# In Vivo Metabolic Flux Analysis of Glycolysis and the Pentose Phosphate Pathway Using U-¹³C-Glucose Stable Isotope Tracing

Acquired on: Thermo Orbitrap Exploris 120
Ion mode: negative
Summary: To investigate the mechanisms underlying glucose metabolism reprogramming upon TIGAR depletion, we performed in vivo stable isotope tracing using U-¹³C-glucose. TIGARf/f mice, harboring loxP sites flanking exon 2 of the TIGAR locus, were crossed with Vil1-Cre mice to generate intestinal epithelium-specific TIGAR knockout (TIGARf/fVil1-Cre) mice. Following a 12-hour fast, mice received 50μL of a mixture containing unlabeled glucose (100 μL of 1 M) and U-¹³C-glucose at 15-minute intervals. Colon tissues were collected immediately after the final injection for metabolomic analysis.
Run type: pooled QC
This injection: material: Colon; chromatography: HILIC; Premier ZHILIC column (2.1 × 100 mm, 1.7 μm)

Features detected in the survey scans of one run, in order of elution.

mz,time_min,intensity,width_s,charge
86.0328,5.24,2.0e4,4,-
126.9050,5.24,4.3e4,17,-
84.9906,5.25,2.0e5,3,-
143.9156,5.25,3.7e4,12,-
103.0037,5.25,2.5e4,7,-
115.0100,5.25,2.3e4,3,-
109.0156,5.26,1.5e5,3,-
74.0247,5.27,1.5e5,3,-
135.8947,5.27,1.4e5,8,-
83.0250,5.27,4.2e4,35,-
102.0561,5.27,2.7e5,3,-
122.0346,5.27,4.6e4,4,-
79.9573,5.27,2.7e4,4,-
84.9908,5.28,1.6e5,2,-
105.0193,5.28,1.3e5,3,-
114.9341,5.28,9.2e4,3,-
78.9188,5.28,5.0e4,5,-
116.9306,5.28,3.4e4,4,-
118.9270,5.29,5.6e4,4,-
112.9856,5.29,1.1e5,6,1
144.0665,5.29,8.2e4,2,-
111.0200,5.29,7.2e4,3,-
80.0016,5.30,1.9e5,5,-
96.9930,5.31,2.4e4,3,-
85.0294,5.32,9.6e4,5,-
112.0404,5.33,2.0e5,3,1
70.0298,5.33,1.1e5,3,1
96.9931,5.33,7.4e4,2,-
156.0302,5.33,7.0e4,3,1
145.0506,5.34,1.4e5,5,1
111.0200,5.34,7.4e4,4,-
101.0608,5.34,6.7e4,4,-
98.9490,5.34,5.6e4,1,-
83.0502,5.35,3.0e4,6,-
78.9590,5.35,1.8e5,3,-
133.0335,5.35,1.4e5,3,-
132.9002,5.35,6.4e4,5,-
142.0509,5.35,5.0e4,4,1
102.0560,5.36,1.3e5,6,-
80.9168,5.36,6.3e4,11,-
